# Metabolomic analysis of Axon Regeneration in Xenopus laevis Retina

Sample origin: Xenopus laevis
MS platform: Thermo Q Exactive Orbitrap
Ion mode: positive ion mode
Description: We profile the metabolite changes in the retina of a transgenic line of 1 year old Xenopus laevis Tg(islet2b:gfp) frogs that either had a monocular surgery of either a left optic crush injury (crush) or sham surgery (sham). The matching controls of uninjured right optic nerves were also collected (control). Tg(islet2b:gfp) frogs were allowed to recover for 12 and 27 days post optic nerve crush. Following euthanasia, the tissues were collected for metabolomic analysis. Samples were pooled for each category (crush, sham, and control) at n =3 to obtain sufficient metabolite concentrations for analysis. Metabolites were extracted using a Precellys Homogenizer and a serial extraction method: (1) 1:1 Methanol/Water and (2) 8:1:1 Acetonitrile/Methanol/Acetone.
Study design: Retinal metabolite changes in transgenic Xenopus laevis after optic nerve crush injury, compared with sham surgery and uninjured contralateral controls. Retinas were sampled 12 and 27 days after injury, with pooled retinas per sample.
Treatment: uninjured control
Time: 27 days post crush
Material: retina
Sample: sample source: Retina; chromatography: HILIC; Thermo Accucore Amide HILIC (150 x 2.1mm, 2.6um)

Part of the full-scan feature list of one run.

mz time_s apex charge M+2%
344.2271 4 1.0e6 1 -
631.2996 4 1.0e6 1 34
346.3096 4 1.0e6 1 -
139.1228 4 9.8e5 - -
553.3125 4 9.7e5 1 -
342.3359 4 9.4e5 1 -
493.3124 4 9.4e5 1 -
87.0921 4 9.2e5 - -
365.1564 4 9.0e5 1 9
597.3386 4 9.0e5 1 -
144.9819 4 8.7e5 - -
331.2083 4 8.5e5 1 -
587.2735 4 8.5e5 1 27
337.1456 4 8.4e5 1 -
620.4356 4 8.4e5 1 9
488.3570 4 8.3e5 1 -
409.1826 4 8.3e5 1 -
153.1384 4 8.3e5 - -
432.2795 4 7.8e5 1 -
160.1330 4 7.6e5 - -
116.1071 4 7.5e5 - -
654.3964 4 7.3e5 1 28
125.1073 4 7.2e5 - -
675.3258 4 7.2e5 1 31
641.3647 4 7.2e5 1 -
685.3909 4 7.1e5 1 -
393.2085 4 7.1e5 1 -
453.2086 4 7.0e5 1 -
228.2682 4 6.9e5 1 -
698.4227 4 6.9e5 1 23
318.2785 4 6.6e5 1 -
326.3775 4 6.6e5 1 -
527.2735 4 6.6e5 1 40
664.4615 4 6.5e5 1 -
522.3182 4 6.5e5 1 33
321.1303 4 6.4e5 1 -
537.3385 4 6.3e5 1 -
313.1978 4 6.2e5 1 -
414.3357 4 6.1e5 1 -
196.2057 4 5.6e5 - -
543.2473 4 5.6e5 1 38
296.2940 4 5.6e5 1 -
509.2865 4 5.6e5 1 -
270.2785 4 5.5e5 1 -
95.0607 4 5.3e5 - -
147.1207 4 5.3e5 - -
476.3056 4 5.3e5 1 -
368.3515 4 5.3e5 1 -
581.3647 4 5.2e5 1 -
312.2890 4 5.2e5 1 -
483.2474 4 5.2e5 1 37
69.0454 4 5.0e5 - -
340.3202 4 4.9e5 1 -
371.0914 4 4.8e5 1 -
121.0162 4 4.7e5 - -
719.3518 4 4.7e5 1 42
497.2348 4 4.7e5 - -
328.2321 4 4.7e5 - -
119.1180 4 4.7e5 - -
279.0835 4 4.7e5 1 -
449.2863 4 4.5e5 1 -
242.2837 4 4.5e5 - -
478.2920 4 4.3e5 1 33
366.2912 4 4.3e5 1 33
437.2348 4 4.2e5 1 -
146.9801 4 4.0e5 - -
330.3146 4 4.0e5 - -
348.3253 4 3.9e5 - -
118.0863 4 3.9e5 - -
615.3256 4 3.9e5 1 22
708.4876 4 3.8e5 1 -
571.2997 4 3.8e5 1 41
444.3310 4 3.8e5 1 -
742.4486 4 3.7e5 1 -
277.1043 4 3.6e5 - -
368.4243 4 3.6e5 1 -
141.1384 4 3.5e5 - -
302.2836 4 3.5e5 - -
285.3274 4 3.5e5 - -
314.3045 4 3.4e5 - -
81.0453 4 3.3e5 - -
127.1229 4 3.3e5 - -
465.2602 4 3.3e5 - -
405.0524 4 3.3e5 - -
729.4171 4 3.3e5 1 -
520.3316 4 3.2e5 1 -
763.3783 4 3.2e5 1 29
129.1386 4 3.1e5 - -
625.3909 4 3.1e5 1 -
387.0862 4 3.0e5 - -
130.1590 4 3.0e5 - -
115.1230 4 3.0e5 - -
240.1801 4 2.9e5 - -
374.3409 4 2.9e5 - -
308.2424 4 2.9e5 - -
499.2213 4 2.9e5 - -
280.2993 4 2.9e5 - -
659.3519 4 2.8e5 1 -
150.1275 4 2.8e5 - -
472.3624 4 2.8e5 1 -
481.2608 4 2.7e5 - -
405.2600 4 2.7e5 - -
182.1900 4 2.7e5 - -
516.3884 4 2.6e5 - -
541.2609 4 2.6e5 - -
338.2601 4 2.6e5 - -
270.3148 4 2.6e5 - -
188.1642 4 2.6e5 - -
111.0919 4 2.5e5 - -
372.2583 4 2.5e5 - -
215.1250 4 2.5e5 - -
193.1810 4 2.5e5 - -
506.3233 4 2.5e5 1 39
773.4429 4 2.5e5 - -
312.3617 4 2.4e5 - -
108.0810 4 2.4e5 - -
123.0791 4 2.4e5 - -
495.0892 4 2.4e5 1 -
233.0782 4 2.4e5 - -
174.1486 4 2.4e5 - -
81.9883 4 2.4e5 - -
100.1124 4 2.3e5 - -
106.0654 4 2.3e5 - -
172.1693 4 2.3e5 - -
254.2837 4 2.3e5 - -
122.0965 4 2.3e5 - -
202.1798 4 2.3e5 - -
195.1225 4 2.2e5 - -
439.2210 4 2.2e5 - -
89.1159 4 2.2e5 - -
94.0655 4 2.1e5 - -
786.4747 4 2.1e5 1 -
91.0545 4 2.0e5 - -
370.3672 4 2.0e5 - -
479.0945 4 2.0e5 - -
116.1435 4 2.0e5 - -
136.1119 4 2.0e5 - -
114.1278 4 2.0e5 - -
564.3577 4 2.0e5 - -
585.2868 4 2.0e5 - -
669.4168 4 1.9e5 - -
158.1537 4 1.9e5 - -
212.1488 4 1.9e5 - -
703.3782 4 1.9e5 - -
120.0808 4 1.8e5 - -
550.3493 4 1.8e5 - -
356.3151 4 1.8e5 - -
172.1329 4 1.8e5 - -
71.0820 4 1.8e5 - -
389.2499 4 1.8e5 - -
400.3047 4 1.7e5 - -
228.2318 4 1.7e5 - -
336.2737 4 1.7e5 - -
350.1661 4 1.7e5 - -
121.9744 4 1.6e5 - -
205.1907 4 1.6e5 - -
296.2425 4 1.6e5 - -
158.1173 4 1.6e5 - -
169.1696 4 1.5e5 - -
560.4139 4 1.5e5 - -
428.3359 4 1.5e5 - -
165.1384 4 1.5e5 - -
97.0764 4 1.5e5 - -
155.1539 4 1.5e5 - -
329.1927 4 1.4e5 - -
807.4043 4 1.4e5 - -
425.2864 4 1.4e5 - -
434.2662 4 1.4e5 - -
462.2968 4 1.4e5 - -
202.1434 4 1.4e5 - -
255.1560 4 1.4e5 - -
272.2942 4 1.4e5 - -
511.0843 4 1.4e5 - -
186.1850 4 1.4e5 - -
525.2872 4 1.4e5 - -
71.0736 4 1.4e5 - -
501.2183 4 1.4e5 - -
551.3533 4 1.3e5 - -
796.5408 4 1.3e5 - -
144.1381 4 1.3e5 - -
347.1667 4 1.3e5 - -
416.2847 4 1.3e5 - -
251.1848 4 1.3e5 - -
268.2112 4 1.3e5 - -
242.2472 4 1.3e5 - -
101.1077 4 1.3e5 - -
258.2785 4 1.3e5 - -
391.1925 4 1.2e5 - -
145.1333 4 1.2e5 - -
276.2682 4 1.2e5 - -
594.3754 4 1.2e5 - -
752.5129 4 1.2e5 - -
200.2006 4 1.2e5 - -
148.1240 4 1.2e5 - -
148.1329 4 1.1e5 - -
135.0915 4 1.1e5 - -
183.1620 4 1.1e5 - -
328.3201 4 1.1e5 - -
183.1489 4 1.1e5 - -
326.2529 4 1.1e5 - -
239.1484 4 1.1e5 - -
282.3149 9 9.0e5 1 -
324.1504 9 8.2e5 1 -
360.3615 9 8.2e5 1 -
263.0883 9 8.1e5 1 -
79.9902 9 7.9e5 - -
118.1227 9 7.8e5 1 -
87.1002 9 7.3e5 - -
300.3253 9 7.3e5 1 -
203.1751 9 7.2e5 1 -
305.1563 9 7.2e5 1 -
217.1042 9 7.0e5 - -
353.1445 9 6.9e5 1 -
273.1665 9 5.8e5 1 -
261.1303 9 5.3e5 1 -
318.2914 9 5.2e5 1 35
132.1018 9 5.1e5 1 11
233.2007 9 5.1e5 1 -
337.1455 9 4.7e5 1 -
344.2270 9 4.5e5 1 -
532.3832 9 4.3e5 1 -
388.2531 9 4.2e5 1 -
277.1134 9 4.2e5 1 -
576.4093 9 4.1e5 1 -
346.3096 9 4.0e5 1 -
125.1073 9 3.9e5 1 -
566.3443 9 3.9e5 1 20
144.9819 9 3.8e5 - -
349.1824 9 3.8e5 1 -
155.1442 9 3.6e5 - -
300.2010 9 3.4e5 1 -
118.0863 9 3.4e5 1 31
610.3702 9 3.3e5 1 32
139.1227 9 3.2e5 1 -
620.4354 9 3.2e5 1 -
493.3125 9 3.1e5 1 -
75.1003 9 3.0e5 - -
228.2681 9 2.8e5 1 -
488.3570 9 2.7e5 1 -
393.2085 9 2.7e5 - -
654.3965 9 2.7e5 1 29
432.2793 9 2.7e5 - -
119.1179 9 2.6e5 - -
631.2996 9 2.6e5 1 21
409.1825 9 2.6e5 - -
342.3359 9 2.6e5 1 -
331.2083 9 2.6e5 - -
522.3181 9 2.5e5 1 31
597.3386 9 2.5e5 1 -
116.1071 9 2.5e5 - -
160.1329 9 2.4e5 - -
365.1564 9 2.4e5 - -
553.3124 9 2.3e5 1 -
215.1250 9 2.3e5 - -
326.3773 9 2.3e5 1 -
69.0454 9 2.2e5 - -
318.2784 9 2.2e5 1 -
587.2735 9 2.2e5 1 42
371.0913 9 2.2e5 1 -
641.3648 9 2.0e5 1 -
240.1800 9 2.0e5 - -
296.2941 9 2.0e5 1 -
698.4225 9 2.0e5 1 35
153.1384 9 1.9e5 - -
527.2734 9 1.9e5 1 26
208.1175 9 1.9e5 - -
476.3055 9 1.8e5 1 -
328.2321 9 1.8e5 1 -
313.1977 9 1.8e5 - -
312.2889 9 1.8e5 - -
478.2919 9 1.8e5 1 24
321.1302 9 1.8e5 1 -
95.0607 9 1.7e5 - -
664.4614 9 1.7e5 1 -
453.2086 9 1.7e5 - -
444.3309 9 1.7e5 1 -
537.3385 9 1.7e5 1 -
242.2837 9 1.6e5 - -
509.2865 9 1.6e5 1 -
81.0452 9 1.6e5 - -
437.2348 9 1.5e5 - -
675.3257 9 1.5e5 1 44
348.3253 9 1.5e5 1 -
449.2862 9 1.5e5 1 -
368.3513 9 1.4e5 1 -
414.3356 9 1.4e5 1 -
520.3316 9 1.4e5 - -
212.1488 9 1.4e5 - -
106.0653 9 1.3e5 - -
277.1043 9 1.3e5 - -
742.4486 9 1.3e5 1 20
195.1224 9 1.3e5 - -
308.2424 9 1.3e5 - -
173.0781 9 1.3e5 - -
472.3622 9 1.3e5 - -
571.2995 9 1.3e5 1 43
719.3518 9 1.3e5 1 34
233.0781 9 1.3e5 - -
130.1589 9 1.3e5 - -
146.9801 9 1.3e5 - -
123.0791 9 1.3e5 - -
87.0921 9 1.3e5 - -
111.0918 9 1.3e5 - -
543.2472 9 1.3e5 1 53
132.0031 9 1.3e5 - -
708.4875 9 1.2e5 1 -
270.2785 9 1.2e5 - -
129.1386 9 1.2e5 - -
127.1229 9 1.2e5 - -
368.4242 9 1.2e5 - -
483.2474 9 1.2e5 - -
141.1384 9 1.2e5 - -
497.2346 9 1.2e5 - -
685.3909 9 1.2e5 1 -
340.3203 9 1.1e5 - -
581.3647 9 1.1e5 - -
372.2583 9 1.1e5 - -
330.3147 9 1.1e5 - -
342.1010 9 1.1e5 - -
100.1124 9 1.1e5 - -
387.0863 9 1.1e5 - -
366.2913 9 1.1e5 - -
203.1750 19 4.9e5 1 -
83.0609 21 8.2e5 1 -
360.3615 21 6.0e5 1 -
263.0883 21 5.9e5 1 4
300.3254 21 5.7e5 1 -
282.3149 21 5.7e5 1 28
118.1227 21 5.3e5 1 -
217.1043 21 4.9e5 1 -
353.1445 21 4.8e5 1 6
79.9902 21 4.7e5 - -
305.1563 21 4.7e5 1 -
318.2914 21 4.6e5 1 29
337.1455 21 4.5e5 1 -
324.1504 21 4.4e5 1 -
233.2008 21 4.3e5 1 -
344.2271 21 4.3e5 1 -
273.1666 21 4.2e5 1 -
261.1303 21 4.1e5 1 -
132.1018 21 4.0e5 1 10
388.2531 21 4.0e5 1 -
532.3832 21 3.7e5 1 -
139.1228 21 3.5e5 1 -
125.1073 21 3.5e5 1 -
576.4093 21 3.4e5 1 -
566.3441 21 3.3e5 1 28
300.2010 21 3.2e5 1 -
144.9819 21 3.0e5 - -
118.0863 21 3.0e5 - -
610.3703 21 2.8e5 1 39
155.1442 21 2.8e5 - -
277.1135 21 2.7e5 1 -
488.3569 21 2.5e5 1 -
346.3096 21 2.5e5 1 -
256.1748 21 2.5e5 1 -
654.3964 21 2.4e5 1 35
349.1824 21 2.4e5 1 -
620.4356 21 2.4e5 1 -
432.2793 21 2.3e5 1 -
522.3182 21 2.3e5 1 19
313.1978 21 2.1e5 1 -
393.2084 21 2.1e5 1 -
116.1071 21 2.1e5 - -
365.1564 21 2.0e5 1 -
342.3358 21 2.0e5 1 -
597.3385 21 2.0e5 1 -
160.1329 21 2.0e5 - -
331.2083 21 1.9e5 1 -
493.3124 21 1.9e5 1 -
553.3124 21 1.9e5 1 -
527.2734 21 1.9e5 1 25
318.2784 21 1.9e5 1 -
631.2995 21 1.9e5 1 33
228.2682 21 1.8e5 1 -
409.1824 21 1.7e5 1 -
587.2734 21 1.7e5 1 36
328.2321 21 1.7e5 1 -
641.3648 21 1.7e5 1 -
326.3773 21 1.7e5 1 -
119.1179 21 1.6e5 - -
476.3054 21 1.6e5 1 -
153.1384 21 1.6e5 - -
312.2889 21 1.5e5 1 -
146.9801 21 1.5e5 - -
69.0454 21 1.5e5 - -
368.3515 21 1.5e5 - -
664.4613 21 1.5e5 1 -
215.1250 21 1.5e5 1 -
95.0607 21 1.5e5 - -
537.3385 21 1.4e5 1 -
321.1303 21 1.4e5 1 -
675.3257 21 1.4e5 1 33
130.1589 21 1.4e5 - -
240.1800 21 1.4e5 - -
371.0914 21 1.3e5 1 -
414.3357 21 1.3e5 1 -
581.3646 21 1.3e5 1 -
132.0030 21 1.3e5 - -
543.2475 21 1.3e5 1 33
